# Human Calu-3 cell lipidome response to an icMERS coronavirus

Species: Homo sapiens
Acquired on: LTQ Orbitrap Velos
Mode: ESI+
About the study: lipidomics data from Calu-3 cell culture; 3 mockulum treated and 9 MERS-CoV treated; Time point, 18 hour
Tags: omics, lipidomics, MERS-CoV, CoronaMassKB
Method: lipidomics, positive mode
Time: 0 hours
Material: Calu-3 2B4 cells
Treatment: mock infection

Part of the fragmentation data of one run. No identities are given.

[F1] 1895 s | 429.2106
208.9188 = 11.67 / 317.1280 = 28.12 / 318.1535 = 17.69 / 318.9819 = 77.29 / 341.0072 = 100.00 / 368.9845 = 18.66 / 370.9027 = 40.11 / 388.2963 = 17.61 /
402.0778 = 14.84 / 411.3584 = 46.14

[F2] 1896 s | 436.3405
324.9140 = 3.24 / 376.3341 = 4.26 / 391.2022 = 100.00 / 401.3263 = 3.79 / 418.2953 = 18.42 / 419.2758 = 11.15 / 436.3367 = 27.47

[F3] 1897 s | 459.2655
399.2495 = 4.15 / 403.1863 = 100.00 / 404.2791 = 5.55 / 441.2727 = 10.88 / 442.3403 = 4.27

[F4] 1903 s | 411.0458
104.9920 = 10.87 / 217.0176 = 62.89 / 329.2419 = 100.00

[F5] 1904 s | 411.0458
217.0210 = 76.22 / 329.2696 = 100.00 / 351.2072 = 12.20 / 393.4106 = 26.59

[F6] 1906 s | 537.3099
281.0428 = 9.90 / 282.0628 = 25.60 / 477.5028 = 31.06 / 479.3833 = 19.60 / 501.3482 = 10.60 / 504.0971 = 50.64 / 518.3911 = 12.21 / 519.5934 = 87.54 /
520.2761 = 100.00 / 521.2338 = 16.05

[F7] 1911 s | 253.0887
151.0792 = 11.01 / 153.0844 = 8.58 / 192.9548 = 39.26 / 194.9790 = 45.83 / 196.1492 = 19.18 / 207.2361 = 7.84 / 210.9906 = 37.13 / 217.2555 = 13.60 /
235.2123 = 100.00 / 236.2433 = 10.06

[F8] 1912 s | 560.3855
128.9534 = 15.22 / 347.1417 = 9.29 / 372.9195 = 3.06 / 376.6694 = 3.30 / 403.2022 = 100.00 / 459.2653 = 71.48 / 515.3281 = 21.34

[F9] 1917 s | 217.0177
110.9552 = 8.95 / 129.1159 = 14.22 / 129.9755 = 10.17 / 155.0674 = 70.36 / 157.0770 = 34.96 / 157.9892 = 6.20 / 173.0669 = 83.94 / 174.9233 = 11.98 /
189.0920 = 7.77 / 199.0695 = 100.00

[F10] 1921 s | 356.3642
256.2024 = 8.40 / 268.1204 = 17.39 / 269.0730 = 9.83 / 271.0184 = 9.31 / 284.3499 = 10.68 / 311.3189 = 23.67 / 314.2735 = 14.24 / 315.2147 = 8.22 /
338.3553 = 100.00 / 339.3569 = 28.24

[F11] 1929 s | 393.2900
71.0627 = 14.04 / 113.0474 = 23.93 / 114.0658 = 18.33 / 148.9670 = 66.11 / 150.0362 = 50.54 / 151.0050 = 30.69 / 280.1780 = 57.76 / 281.1634 = 100.00 /
375.4035 = 38.67 / 376.3691 = 16.09

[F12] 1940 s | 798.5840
421.3676 = 20.23 / 591.6589 = 33.76 / 599.6296 = 39.01 / 613.4028 = 43.29 / 711.7313 = 23.05 / 739.5394 = 42.16 / 740.9075 = 40.62 / 755.2352 = 20.53 /
780.5860 = 100.00 / 781.4564 = 39.99

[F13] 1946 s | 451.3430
277.0667 = 6.75 / 329.3173 = 6.02 / 333.1382 = 5.38 / 367.0346 = 8.70 / 376.3070 = 5.98 / 391.4194 = 14.84 / 405.2746 = 8.51 / 415.3126 = 7.10 /
433.3408 = 100.00 / 434.3486 = 11.93

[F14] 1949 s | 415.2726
128.9525 = 2.07 / 171.0054 = 1.93 / 172.0077 = 1.48 / 189.0156 = 3.26 / 190.0199 = 2.16 / 211.2407 = 1.16 / 301.1406 = 7.32 / 302.1442 = 17.36 /
303.1466 = 13.48 / 415.2715 = 100.00

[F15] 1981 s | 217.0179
111.0566 = 23.74 / 114.0012 = 7.67 / 115.0053 = 4.46 / 155.0356 = 98.34 / 157.0659 = 87.89 / 158.0317 = 5.48 / 171.1294 = 3.84 / 173.0454 = 95.46 /
175.0491 = 21.77 / 199.1349 = 100.00

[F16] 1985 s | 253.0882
123.1613 = 15.20 / 168.9947 = 13.50 / 193.0803 = 52.44 / 195.0306 = 24.32 / 196.2057 = 24.46 / 197.2265 = 12.41 / 211.0210 = 45.63 / 217.2198 = 15.92 /
235.1790 = 100.00 / 236.2531 = 21.56

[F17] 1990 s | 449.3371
307.2954 = 8.77 / 365.1518 = 10.39 / 375.3161 = 10.33 / 376.4415 = 7.42 / 389.2461 = 27.17 / 389.9319 = 11.17 / 391.2450 = 15.36 / 413.3313 = 8.30 /
431.4198 = 100.00 / 432.4105 = 20.96

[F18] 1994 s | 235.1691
137.0108 = 7.98 / 175.0303 = 9.28 / 176.0614 = 10.57 / 177.9387 = 8.45 / 179.1635 = 51.26 / 189.1408 = 12.36 / 193.0101 = 47.84 / 193.7760 = 11.44 /
217.1791 = 100.00 / 218.0681 = 18.73

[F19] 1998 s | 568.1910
371.1166 = 47.51 / 483.3065 = 4.99 / 496.6672 = 3.73 / 503.0306 = 4.08 / 519.1537 = 100.00 / 533.6141 = 3.95 / 538.0182 = 4.21 / 549.6230 = 7.18 /
550.5052 = 10.16 / 551.4890 = 13.26

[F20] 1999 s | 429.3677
209.1675 = 9.48 / 310.3467 = 11.37 / 311.3711 = 30.69 / 318.9590 = 100.00 / 341.0696 = 90.87 / 342.1191 = 26.16 / 359.0232 = 18.53 / 371.0757 = 19.69 /
411.3527 = 44.31 / 412.3568 = 20.23

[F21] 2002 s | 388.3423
236.1321 = 11.89 / 279.1572 = 7.81 / 303.0894 = 21.12 / 315.3464 = 11.54 / 328.1568 = 14.10 / 329.0042 = 7.44 / 331.0509 = 19.97 / 344.9224 = 7.01 /
370.3570 = 39.57 / 371.2609 = 100.00

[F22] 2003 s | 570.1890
372.0978 = 9.84 / 373.2170 = 30.32 / 485.2564 = 20.74 / 509.3732 = 11.61 / 521.1019 = 100.00 / 527.4827 = 9.91 / 551.4628 = 9.07 / 552.4612 = 27.64 /
553.3837 = 54.00 / 562.3113 = 10.94

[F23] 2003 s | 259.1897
91.9881 = 76.93 / 104.8578 = 82.05 / 200.8469 = 84.00 / 219.9991 = 90.97 / 225.1283 = 76.22 / 231.0863 = 100.00

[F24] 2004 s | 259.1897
128.9551 = 36.55 / 147.0476 = 100.00 / 159.1127 = 36.73 / 175.1160 = 46.56 / 185.1230 = 12.54 / 199.1154 = 15.61 / 231.2725 = 17.32 / 241.1941 = 47.93 /
242.1175 = 31.48 / 243.0970 = 11.40

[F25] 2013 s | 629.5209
363.3939 = 4.18 / 431.3530 = 7.29 / 475.4067 = 10.05 / 476.4194 = 13.38 / 487.4488 = 3.54 / 517.4279 = 31.08 / 518.4730 = 100.00 / 543.5518 = 6.12 /
611.5234 = 3.18 / 612.5687 = 3.19

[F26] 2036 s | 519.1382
280.9753 = 67.63 / 299.0412 = 14.25 / 457.2526 = 9.49 / 458.7606 = 17.94 / 459.5193 = 12.74 / 461.4674 = 8.72 / 463.2570 = 13.27 / 500.5398 = 10.42 /
501.4274 = 60.40 / 503.0148 = 100.00

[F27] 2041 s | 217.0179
101.0592 = 1.61 / 111.0438 = 8.56 / 114.0897 = 1.87 / 146.0838 = 1.37 / 155.0701 = 28.20 / 173.0808 = 22.05 / 177.0064 = 1.44 / 199.0960 = 3.69 /
209.1386 = 1.29 / 217.0178 = 100.00

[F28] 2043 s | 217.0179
110.9296 = 11.19 / 115.0516 = 7.79 / 130.0136 = 7.07 / 143.0109 = 6.30 / 154.9713 = 92.09 / 157.0536 = 56.93 / 173.0309 = 100.00 / 173.8751 = 8.96 /
175.0776 = 18.40 / 199.0790 = 93.80

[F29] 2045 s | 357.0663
128.9537 = 6.12 / 267.0006 = 4.54 / 268.9967 = 17.19 / 285.0090 = 5.67 / 287.0060 = 25.17 / 316.8570 = 7.50 / 326.8525 = 4.87 / 338.3409 = 20.65 /
339.3462 = 6.01 / 357.0674 = 100.00

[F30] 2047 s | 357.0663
245.2371 = 19.47 / 265.2088 = 11.97 / 267.1091 = 12.41 / 269.0165 = 80.74 / 270.2790 = 15.87 / 285.0809 = 8.90 / 299.9670 = 10.67 / 338.3919 = 60.89 /
339.3282 = 100.00 / 340.2191 = 8.95

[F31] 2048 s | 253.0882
125.1435 = 9.44 / 137.0339 = 10.14 / 176.9282 = 9.70 / 192.9937 = 54.00 / 194.9845 = 42.31 / 196.1776 = 8.80 / 207.1081 = 16.38 / 211.0561 = 57.23 /
217.2065 = 15.86 / 235.1378 = 100.00

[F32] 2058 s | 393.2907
113.1350 = 10.02 / 149.0847 = 21.22 / 149.9768 = 11.25 / 281.1869 = 19.20 / 307.0850 = 10.23 / 333.3688 = 9.36 / 335.1442 = 25.39 / 357.4083 = 15.94 /
375.3694 = 100.00 / 376.3614 = 33.82

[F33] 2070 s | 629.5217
363.2740 = 1.72 / 431.3361 = 17.57 / 461.3333 = 2.55 / 475.3987 = 7.67 / 487.3971 = 1.95 / 517.3966 = 34.06 / 543.4605 = 7.65 / 557.4800 = 1.09 /
614.4970 = 1.61 / 629.5211 = 100.00

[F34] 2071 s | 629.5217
364.2646 = 3.78 / 431.3366 = 21.17 / 461.3418 = 4.83 / 475.4063 = 5.73 / 487.4263 = 6.95 / 517.4227 = 100.00 / 518.4150 = 17.16 / 543.4548 = 18.07 /
544.4958 = 4.14 / 629.5210 = 16.33

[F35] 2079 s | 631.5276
432.3397 = 3.05 / 433.3412 = 2.69 / 476.4055 = 1.19 / 477.4037 = 0.75 / 517.3922 = 0.85 / 518.3997 = 7.22 / 519.4023 = 11.72 / 544.4646 = 0.83 /
545.4657 = 1.96 / 631.5280 = 100.00

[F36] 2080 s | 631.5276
432.3788 = 13.35 / 433.3339 = 10.86 / 463.3676 = 5.49 / 488.5089 = 5.84 / 489.5150 = 7.75 / 518.4412 = 56.69 / 519.4268 = 100.00 / 520.4995 = 9.56 /
544.5691 = 5.09 / 545.5042 = 15.76

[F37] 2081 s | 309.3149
81.1050 = 4.28 / 95.1139 = 5.69 / 97.0742 = 2.88 / 109.1429 = 5.01 / 123.1280 = 3.12 / 225.1112 = 3.00 / 263.2256 = 2.64 / 291.2301 = 17.21 /
292.2229 = 4.68 / 309.3112 = 100.00

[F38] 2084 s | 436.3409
351.0234 = 3.66 / 391.2615 = 100.00 / 418.5012 = 15.76 / 419.4537 = 14.75 / 428.1146 = 3.75

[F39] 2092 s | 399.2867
199.0536 = 9.56 / 255.2040 = 15.50 / 273.1717 = 6.75 / 299.0954 = 100.00 / 314.6587 = 6.69 / 337.3690 = 18.95 / 339.2234 = 11.11 / 353.3445 = 9.68 /
355.2643 = 5.89 / 381.3958 = 48.03

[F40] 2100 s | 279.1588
149.0089 = 30.52 / 166.8326 = 25.39 / 195.1129 = 5.91 / 204.0881 = 9.66 / 205.0451 = 100.00 / 218.9475 = 4.34 / 221.1696 = 9.86 / 243.2884 = 4.28 /
261.1983 = 21.81 / 262.2309 = 6.99

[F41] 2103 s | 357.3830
128.9533 = 69.19 / 145.9538 = 30.01 / 184.2042 = 41.98 / 185.2092 = 38.23 / 196.0168 = 32.37 / 212.2391 = 42.30 / 268.9959 = 54.35 / 287.0067 = 100.00 /
314.0013 = 27.97 / 348.4249 = 35.16

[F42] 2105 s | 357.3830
217.1246 = 12.72 / 269.0937 = 25.48 / 273.0744 = 27.10 / 295.3190 = 28.12 / 312.3339 = 51.36 / 314.1635 = 15.44 / 315.1985 = 12.30 / 320.9471 = 14.37 /
339.2515 = 100.00 / 340.2537 = 61.82

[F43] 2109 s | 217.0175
129.0214 = 4.69 / 130.0188 = 3.31 / 155.0974 = 78.12 / 157.1026 = 37.21 / 157.8465 = 5.13 / 161.0214 = 5.93 / 173.0044 = 100.00 / 176.1637 = 3.15 /
181.1384 = 5.32 / 199.1333 = 93.85

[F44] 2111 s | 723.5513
599.5479 = 12.99 / 625.5980 = 12.70 / 629.5294 = 100.00 / 638.7939 = 3.02 / 663.1947 = 3.14 / 665.6246 = 4.77 / 705.3762 = 3.26 / 706.4951 = 8.72 /
715.0882 = 8.81

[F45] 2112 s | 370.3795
95.0850 = 9.39 / 106.0864 = 4.45 / 109.1009 = 4.90 / 116.9678 = 17.40 / 123.1171 = 4.23 / 128.9532 = 10.59 / 195.0357 = 100.00 / 268.9487 = 8.45 /
310.9975 = 5.55 / 352.3568 = 64.06

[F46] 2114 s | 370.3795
311.2683 = 6.60 / 312.1866 = 5.88 / 323.3998 = 8.58 / 328.0469 = 4.93 / 329.0750 = 17.30 / 334.3450 = 19.91 / 335.2698 = 4.59 / 352.3450 = 100.00 /
353.1566 = 23.58 / 355.1640 = 49.93

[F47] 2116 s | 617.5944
320.2759 = 100.00 / 335.3022 = 8.21 / 532.1729 = 6.60 / 533.2644 = 8.06 / 540.5880 = 4.85 / 554.7618 = 4.82 / 557.4084 = 5.95 / 599.6031 = 18.46 /
600.5781 = 13.38 / 608.9320 = 4.55

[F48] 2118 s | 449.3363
364.9749 = 7.35 / 389.2977 = 12.27 / 391.2334 = 11.75 / 393.3831 = 10.00 / 404.3317 = 8.08 / 405.3315 = 12.45 / 406.1291 = 8.04 / 407.4355 = 7.28 /
431.3693 = 100.00 / 432.4124 = 25.93

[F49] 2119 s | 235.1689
135.0839 = 9.08 / 147.1705 = 7.81 / 163.1763 = 14.65 / 165.0377 = 8.14 / 175.1331 = 10.94 / 179.0896 = 49.83 / 189.1101 = 13.42 / 193.1430 = 60.50 /
217.0667 = 100.00 / 218.1060 = 19.87

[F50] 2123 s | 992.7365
277.1686 = 53.12 / 295.1842 = 57.08 / 333.2588 = 24.71 / 351.2138 = 32.15 / 515.4245 = 25.66 / 533.4439 = 27.91 / 535.4525 = 58.50 / 627.4835 = 68.02 /
645.5162 = 100.00 / 663.5875 = 21.96

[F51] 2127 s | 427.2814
129.0282 = 13.18 / 185.1447 = 10.32 / 269.1593 = 100.00 / 287.2400 = 33.15 / 315.3172 = 25.10 / 369.2343 = 6.82 / 371.2946 = 5.27 / 382.9966 = 5.50 /
409.3124 = 31.67 / 410.3536 = 26.95

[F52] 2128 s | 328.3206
175.0544 = 6.51 / 250.9875 = 18.14 / 252.1034 = 6.39 / 253.0051 = 25.61 / 255.1302 = 4.01 / 268.2155 = 7.31 / 298.3047 = 48.95 / 310.3177 = 33.91 /
311.3781 = 100.00 / 328.3247 = 87.65

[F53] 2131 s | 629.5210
128.9537 = 6.27 / 431.3366 = 25.15 / 432.3397 = 46.04 / 462.3357 = 7.50 / 475.3965 = 11.10 / 476.4004 = 25.07 / 517.3959 = 29.05 / 518.3995 = 100.00 /
544.4640 = 22.96 / 629.5154 = 24.28

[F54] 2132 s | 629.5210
431.4304 = 5.09 / 432.4527 = 10.89 / 488.4745 = 5.61 / 517.4879 = 24.61 / 518.4746 = 100.00 / 519.5589 = 11.37 / 544.6302 = 19.07 / 600.5366 = 3.60 /
612.5757 = 3.79 / 613.5218 = 5.08

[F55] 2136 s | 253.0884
177.0100 = 7.99 / 192.9105 = 27.20 / 194.0119 = 9.20 / 195.0788 = 21.45 / 196.2177 = 8.34 / 210.9896 = 64.60 / 217.1092 = 13.16 / 235.0917 = 100.00 /
236.2498 = 7.05 / 253.0897 = 9.89

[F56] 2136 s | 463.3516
128.9524 = 100.00 / 135.1176 = 48.96 / 260.9112 = 46.51

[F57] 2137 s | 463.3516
323.2310 = 9.47 / 375.3036 = 6.55 / 376.2519 = 6.57 / 378.9432 = 7.33 / 392.4436 = 7.50 / 403.3394 = 33.02 / 405.2538 = 11.54 / 427.2506 = 7.46 /
445.4245 = 100.00 / 446.2521 = 75.29

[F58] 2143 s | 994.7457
295.2470 = 61.87 / 334.3049 = 29.86 / 517.4877 = 51.51 / 535.4670 = 34.55 / 628.7246 = 53.66 / 629.5944 = 73.63 / 645.8954 = 30.10 / 646.5805 = 100.00 /
647.5783 = 88.23 / 665.6035 = 30.52

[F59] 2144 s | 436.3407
324.8918 = 6.13 / 351.3476 = 3.53 / 377.3067 = 3.41 / 391.2449 = 100.00 / 400.4862 = 3.42 / 418.4002 = 27.95 / 419.3566 = 12.37

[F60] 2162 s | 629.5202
128.9532 = 7.37 / 363.2734 = 19.47 / 388.2844 = 7.08 / 431.3359 = 91.41 / 475.3986 = 50.68 / 487.3957 = 9.42 / 517.3961 = 68.90 / 543.4589 = 13.28 /
557.4719 = 6.20 / 629.5198 = 100.00

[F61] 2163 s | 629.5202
431.4396 = 13.48 / 475.5344 = 5.75 / 487.4316 = 8.22 / 517.4119 = 100.00 / 518.4772 = 25.63 / 543.4623 = 17.05 / 544.5280 = 7.42 / 569.3868 = 4.34 /
611.7286 = 6.15 / 612.5817 = 8.67

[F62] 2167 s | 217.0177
111.1062 = 12.78 / 129.0325 = 15.27 / 132.9547 = 9.22 / 154.9558 = 91.36 / 157.0795 = 65.23 / 173.0604 = 86.38 / 175.1369 = 23.35 / 189.1158 = 15.33 /
199.0284 = 100.00 / 200.0675 = 17.21

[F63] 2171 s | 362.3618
231.1580 = 12.83 / 232.2455 = 14.03 / 277.9795 = 17.99 / 281.0314 = 13.48 / 302.9300 = 21.21 / 305.1059 = 31.34 / 307.2401 = 42.26 / 309.3184 = 13.41 /
326.9650 = 17.91 / 345.3882 = 100.00

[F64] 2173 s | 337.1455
165.1869 = 11.42 / 193.1426 = 10.45 / 207.1539 = 10.96 / 209.2107 = 11.14 / 253.1890 = 11.22 / 277.2937 = 21.37 / 279.0606 = 40.82 / 295.0920 = 16.65 /
301.2042 = 14.52 / 319.3121 = 100.00

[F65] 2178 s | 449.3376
364.2293 = 13.94 / 364.9502 = 7.01 / 389.3109 = 30.88 / 390.2559 = 9.98 / 391.4656 = 12.91 / 393.3470 = 8.96 / 405.4824 = 9.30 / 431.5121 = 100.00 /
432.3181 = 17.23 / 433.2626 = 7.66

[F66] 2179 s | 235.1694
128.9523 = 13.20 / 139.0770 = 10.34 / 157.1329 = 8.88 / 165.1964 = 15.10 / 175.1428 = 24.93 / 177.1660 = 22.34 / 179.1771 = 87.67 / 180.0937 = 7.76 /
193.0227 = 87.31 / 217.2102 = 100.00

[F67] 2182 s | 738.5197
184.0730 = 100.00 / 185.0767 = 26.83 / 186.0776 = 12.56

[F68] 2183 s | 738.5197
184.0518 = 100.00 / 185.0750 = 43.73 / 186.0510 = 23.94 / 640.6873 = 8.69 / 653.3246 = 10.52 / 678.5847 = 7.98 / 694.9509 = 9.85 / 707.7974 = 8.37 /
720.6702 = 20.36 / 721.5956 = 13.15

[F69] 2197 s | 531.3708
419.3993 = 11.22 / 455.4156 = 15.91 / 471.4901 = 34.98 / 473.4829 = 20.07 / 486.5750 = 16.68 / 488.3880 = 18.25 / 495.5125 = 14.62 / 496.3208 = 19.38 /
513.4528 = 100.00 / 514.6051 = 43.48

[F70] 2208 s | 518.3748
305.1293 = 10.11 / 361.1920 = 100.00 / 417.2549 = 42.55 / 473.3170 = 5.47

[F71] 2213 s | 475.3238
306.1344 = 3.23 / 307.1361 = 3.64 / 361.1927 = 10.15 / 362.1958 = 69.82 / 363.1987 = 97.71 / 418.2581 = 26.68 / 419.2614 = 100.00 / 475.3245 = 25.44

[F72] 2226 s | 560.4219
473.3729 = 23.32 / 475.2326 = 17.19 / 499.3721 = 100.00 / 500.3958 = 24.26 / 517.3484 = 75.59 / 518.4032 = 14.65 / 525.2957 = 10.49 / 542.2802 = 36.18 /
543.3528 = 27.56 / 551.9495 = 10.20

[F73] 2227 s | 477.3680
337.3834 = 7.81 / 417.3621 = 12.00 / 418.3345 = 8.17 / 419.4289 = 24.00 / 420.3747 = 18.82 / 421.2771 = 65.58 / 441.4274 = 9.30 / 459.4624 = 100.00 /
460.3586 = 39.48 / 461.2225 = 8.72

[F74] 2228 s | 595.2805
239.2517 = 29.37 / 322.0739 = 12.60 / 371.0862 = 4.63 / 457.4646 = 6.29 / 534.5525 = 4.31 / 535.5204 = 5.53 / 537.1871 = 5.73 / 551.6113 = 6.85 /
577.4150 = 44.12 / 578.3444 = 100.00

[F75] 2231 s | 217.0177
121.1468 = 7.44 / 129.0908 = 8.34 / 155.0714 = 82.18 / 157.0625 = 69.58 / 158.0303 = 14.54 / 173.0567 = 65.77 / 175.1210 = 12.70 / 199.1136 = 100.00 /
200.1612 = 6.89 / 217.0152 = 36.79

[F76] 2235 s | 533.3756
445.4111 = 11.36 / 448.2262 = 13.60 / 459.4468 = 11.21 / 473.5446 = 72.46 / 474.4783 = 14.34 / 497.6793 = 11.32 / 505.3794 = 9.82 / 515.4199 = 100.00 /
516.5193 = 96.53 / 524.9951 = 29.13

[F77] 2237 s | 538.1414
477.4315 = 4.44 / 505.2590 = 4.07 / 520.4195 = 100.00 / 521.3150 = 15.55

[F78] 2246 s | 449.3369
123.0896 = 7.19 / 125.1052 = 7.44 / 169.1361 = 6.72 / 307.3739 = 6.14 / 364.0844 = 10.42 / 389.3736 = 13.87 / 391.2791 = 11.73 / 431.4701 = 100.00 /
432.4986 = 7.06 / 433.1705 = 6.76

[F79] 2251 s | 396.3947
284.2564 = 21.29 / 308.1914 = 16.38 / 311.1975 = 16.22 / 336.3622 = 25.98 / 337.3132 = 21.52 / 350.4057 = 21.20 / 361.3724 = 15.97 / 378.4258 = 87.65 /
379.4200 = 58.84 / 396.3993 = 100.00

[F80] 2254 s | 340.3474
270.3063 = 3.20 / 284.3429 = 3.56 / 305.3436 = 45.12 / 322.3828 = 7.85 / 323.3329 = 100.00

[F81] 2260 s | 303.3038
121.0777 = 44.92 / 134.9993 = 100.00 / 149.1963 = 76.35 / 163.1584 = 68.44 / 177.1724 = 47.21 / 191.1813 = 62.41 / 205.1557 = 39.26 / 221.2436 = 28.84 /
247.2544 = 31.86 / 286.2290 = 30.35

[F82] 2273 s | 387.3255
173.1205 = 11.36 / 201.0923 = 100.00 / 202.1620 = 14.04 / 219.1495 = 6.80 / 255.1976 = 4.63 / 303.1433 = 5.00 / 329.3109 = 6.18 / 345.2829 = 5.06 /
369.4189 = 28.46 / 370.3971 = 25.24

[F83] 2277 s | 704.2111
183.9507 = 100.00 / 430.0925 = 16.20 / 431.0664 = 19.97 / 445.1741 = 19.98 / 447.1878 = 43.24 / 521.1224 = 16.32 / 646.5043 = 17.66 / 669.3190 = 43.26 /
686.6053 = 67.87 / 687.6042 = 22.80

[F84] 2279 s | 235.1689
123.1264 = 12.41 / 137.1244 = 10.43 / 139.1603 = 10.72 / 175.0849 = 17.41 / 177.1129 = 18.76 / 178.0110 = 8.54 / 179.1281 = 46.84 / 189.1731 = 23.00 /
192.9961 = 100.00 / 217.1986 = 73.06

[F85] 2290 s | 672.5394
475.4524 = 52.05 / 476.4242 = 5.06 / 501.3811 = 10.41 / 560.4162 = 100.00 / 561.5079 = 11.41 / 612.5043 = 26.93 / 613.5137 = 10.25 / 617.4431 = 8.50 /
654.6892 = 5.57 / 655.5051 = 10.28

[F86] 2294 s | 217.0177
83.0192 = 13.31 / 129.0408 = 13.68 / 130.0657 = 9.60 / 155.0485 = 75.68 / 157.0202 = 98.58 / 173.0568 = 98.68 / 174.9692 = 13.56 / 189.1930 = 6.91 /
199.1038 = 100.00 / 200.0907 = 13.67

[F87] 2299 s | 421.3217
126.9975 = 46.16 / 128.1062 = 22.82 / 275.3056 = 15.74 / 276.2757 = 70.83 / 277.1294 = 62.81 / 291.2367 = 24.84 / 295.1768 = 32.27 / 363.2118 = 15.69 /
376.1457 = 100.00 / 403.4006 = 90.86

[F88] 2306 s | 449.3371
289.1713 = 11.85 / 389.3358 = 20.70 / 391.2898 = 11.27 / 393.1833 = 9.80 / 403.3449 = 15.71 / 407.3392 = 12.61 / 413.4449 = 9.80 / 431.3571 = 100.00 /
432.2663 = 23.41 / 433.1649 = 8.40

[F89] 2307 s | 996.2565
340.0590 = 10.03 / 622.3313 = 100.00 / 632.6055 = 3.59 / 640.3672 = 35.45 / 851.8113 = 4.59 / 856.7926 = 13.89 / 909.9309 = 6.91 / 911.5444 = 14.97 /
977.9919 = 8.18 / 978.9891 = 7.17

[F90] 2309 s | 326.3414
174.9850 = 9.56 / 197.1387 = 9.81 / 250.9863 = 100.00 / 266.0916 = 21.99 / 267.0525 = 18.96 / 286.7788 = 7.15 / 291.1747 = 10.24 / 308.3204 = 52.53 /
309.2427 = 34.15 / 310.1642 = 12.48

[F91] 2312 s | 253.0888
123.1577 = 8.21 / 151.1484 = 8.78 / 169.1351 = 11.10 / 177.0374 = 9.14 / 193.0804 = 21.46 / 195.1189 = 26.27 / 211.0977 = 66.75 / 217.2289 = 14.14 /
235.1745 = 100.00 / 236.2766 = 19.06

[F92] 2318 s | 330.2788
130.0858 = 15.86 / 169.0791 = 14.76 / 207.0807 = 14.72 / 253.0339 = 53.43 / 254.1643 = 18.73 / 255.0900 = 23.11 / 269.2250 = 14.77 / 271.1396 = 48.30 /
312.3631 = 47.73 / 313.2460 = 100.00

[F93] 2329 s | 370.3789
106.0855 = 5.94 / 110.0121 = 3.15 / 116.9676 = 15.91 / 128.9537 = 7.37 / 195.0358 = 100.00 / 218.2488 = 3.63 / 244.9569 = 3.23 / 292.6870 = 3.28 /
310.9955 = 7.66 / 352.3572 = 66.11

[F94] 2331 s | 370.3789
195.0539 = 7.21 / 288.9982 = 3.10 / 328.1420 = 4.06 / 329.0876 = 10.83 / 352.3819 = 100.00 / 353.2921 = 16.86 / 355.1274 = 27.03

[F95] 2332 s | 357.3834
231.2330 = 12.89 / 265.2508 = 20.02 / 269.1583 = 19.26 / 273.2388 = 12.44 / 283.1731 = 10.42 / 296.7917 = 21.80 / 312.3884 = 100.00 / 321.3535 = 9.05 /
328.2232 = 9.13 / 339.3284 = 40.86

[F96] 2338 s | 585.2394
211.1140 = 29.17 / 340.0761 = 14.07 / 541.3079 = 3.51 / 563.0175 = 3.76 / 566.1534 = 9.51 / 567.4399 = 34.11 / 568.2859 = 100.00

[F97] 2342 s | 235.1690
153.1013 = 19.71 / 162.0095 = 10.10 / 175.2073 = 17.00 / 177.1007 = 11.77 / 178.1584 = 12.34 / 179.0762 = 50.42 / 189.1995 = 27.25 / 192.9948 = 58.50 /
217.0822 = 100.00 / 218.1659 = 13.13

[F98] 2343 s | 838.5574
491.8259 = 13.55 / 653.6674 = 100.00 / 710.5266 = 17.83 / 756.6124 = 13.93 / 761.6025 = 21.96 / 778.6140 = 15.16 / 779.6932 = 62.50 / 780.7931 = 17.22 /
794.3287 = 13.57 / 820.5613 = 52.73

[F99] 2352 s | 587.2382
211.2162 = 22.40 / 212.2375 = 3.02 / 213.1688 = 6.51 / 341.0410 = 4.68 / 342.0108 = 4.97 / 503.0320 = 3.26 / 529.3812 = 5.30 / 568.8297 = 10.12 /
570.0970 = 100.00

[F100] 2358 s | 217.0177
111.0152 = 6.09 / 129.0943 = 16.81 / 130.1559 = 4.06 / 143.0912 = 5.11 / 155.1086 = 100.00 / 157.0874 = 61.62 / 157.9994 = 4.42 / 173.0422 = 95.56 /
175.1284 = 17.53 / 199.0677 = 81.98

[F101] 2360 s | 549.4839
237.2092 = 31.54 / 239.2403 = 22.94 / 293.3453 = 19.52 / 489.4599 = 16.06 / 490.4690 = 12.99 / 491.4557 = 15.31 / 505.0425 = 13.53 / 531.4532 = 100.00 /
532.4010 = 29.20 / 540.9130 = 35.55

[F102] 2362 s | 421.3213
127.1429 = 20.32 / 128.0844 = 19.15 / 129.1191 = 10.45 / 276.3058 = 26.88 / 277.1443 = 38.75 / 295.2723 = 14.12 / 376.3562 = 18.08 / 403.4757 = 65.28 /
404.4857 = 30.52 / 421.3254 = 100.00

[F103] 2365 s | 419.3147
71.0547 = 7.20 / 85.0484 = 17.35 / 113.0431 = 4.33 / 127.0584 = 54.69 / 141.0026 = 7.57 / 148.9580 = 14.51 / 261.0979 = 13.33 / 275.1070 = 100.00 /
289.1504 = 13.83 / 293.1544 = 22.36

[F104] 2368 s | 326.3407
98.9837 = 1.90 / 128.9527 = 0.82 / 164.9204 = 3.52 / 224.1405 = 0.59 / 224.9784 = 1.54 / 245.7666 = 0.67 / 266.0052 = 1.48 / 266.9888 = 4.14 /
298.3087 = 1.62 / 326.3413 = 100.00

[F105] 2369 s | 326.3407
175.0255 = 23.96 / 207.0348 = 7.04 / 248.1794 = 6.26 / 250.9398 = 100.00 / 253.0319 = 6.54 / 266.0179 = 11.74 / 267.1032 = 16.96 / 281.2753 = 11.67 /
308.3191 = 42.88 / 309.2925 = 17.91

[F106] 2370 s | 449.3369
183.0972 = 6.39 / 309.2156 = 7.09 / 313.2348 = 6.56 / 337.2752 = 6.94 / 365.0499 = 8.87 / 389.3237 = 12.30 / 413.4724 = 23.82 / 431.3972 = 100.00 /
432.4586 = 13.28 / 433.1652 = 12.86

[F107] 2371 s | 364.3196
122.9758 = 4.38 / 258.8426 = 6.09 / 277.2032 = 6.41 / 297.2986 = 6.93 / 304.0355 = 5.49 / 305.1940 = 11.57 / 323.2052 = 6.12 / 329.1914 = 5.17 /
346.3716 = 28.08 / 347.2809 = 100.00

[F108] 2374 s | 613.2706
356.1024 = 80.11 / 357.0884 = 74.18 / 358.0070 = 47.91 / 529.2389 = 63.52 / 541.2029 = 29.99 / 555.3150 = 44.08 / 569.1741 = 31.97 / 594.5502 = 58.47 /
595.4465 = 100.00 / 596.3603 = 81.02

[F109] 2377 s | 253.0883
151.1917 = 7.68 / 175.1425 = 7.18 / 177.0581 = 8.22 / 193.0008 = 43.02 / 195.0646 = 21.70 / 207.1593 = 14.92 / 211.0801 = 58.69 / 217.2178 = 11.77 /
235.1533 = 100.00 / 236.2184 = 11.77

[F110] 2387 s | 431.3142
98.9838 = 100.00 / 125.1328 = 9.56 / 128.9530 = 8.70 / 149.0232 = 43.02 / 164.9198 = 6.04 / 208.9533 = 50.29 / 210.9494 = 21.73 / 306.6655 = 5.10 /
320.9171 = 10.12 / 343.0151 = 11.08

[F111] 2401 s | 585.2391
211.1572 = 19.74 / 340.0916 = 12.85 / 465.3915 = 9.78 / 472.4723 = 12.83 / 500.2290 = 25.42 / 522.9966 = 9.84 / 527.5555 = 10.92 / 549.6063 = 9.81 /
567.6077 = 55.18 / 568.2882 = 100.00

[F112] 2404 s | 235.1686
123.0906 = 9.32 / 172.0168 = 9.83 / 175.0162 = 8.79 / 177.1468 = 13.32 / 179.1111 = 36.90 / 191.2328 = 13.57 / 192.9422 = 100.00 / 206.9984 = 18.74 /
217.1426 = 63.13 / 218.1122 = 7.41

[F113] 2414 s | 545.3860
411.2499 = 12.80 / 457.8848 = 13.07 / 461.2852 = 26.47 / 486.3441 = 25.94 / 487.1144 = 29.52 / 488.4720 = 12.29 / 501.1208 = 34.58 / 509.4190 = 20.37 /
527.4907 = 100.00 / 528.4457 = 12.13

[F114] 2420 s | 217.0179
111.0438 = 5.31 / 149.8391 = 1.19 / 155.0702 = 26.03 / 157.0965 = 1.75 / 167.1922 = 1.11 / 173.0807 = 19.97 / 199.0962 = 4.68 / 217.0179 = 100.00

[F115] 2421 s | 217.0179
115.0156 = 4.97 / 129.1223 = 8.17 / 155.0638 = 100.00 / 157.0139 = 81.45 / 157.9672 = 9.46 / 161.1910 = 11.10 / 173.0462 = 78.96 / 175.1372 = 11.65 /
176.0378 = 4.15 / 199.0741 = 99.37

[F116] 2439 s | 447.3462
85.0678 = 25.51 / 99.0762 = 9.90 / 140.9962 = 63.09 / 149.0113 = 8.53 / 289.0760 = 100.00 / 307.1380 = 20.70 / 381.3765 = 12.51 / 388.3827 = 8.53 /
429.4109 = 47.41 / 431.1557 = 38.55

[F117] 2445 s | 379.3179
117.9454 = 4.17 / 123.1171 = 5.08 / 128.9533 = 10.49 / 163.9881 = 4.23 / 179.1101 = 4.03 / 215.0486 = 3.99 / 219.8121 = 4.14 / 361.3524 = 5.11 /
370.6715 = 5.13 / 379.3205 = 100.00

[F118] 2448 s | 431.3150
98.9838 = 100.00 / 125.1327 = 5.98 / 127.1151 = 3.77 / 128.9538 = 6.58 / 149.0231 = 30.57 / 149.0458 = 4.61 / 208.9529 = 12.19 / 210.9489 = 7.01 /
361.0246 = 4.86 / 375.2076 = 12.04
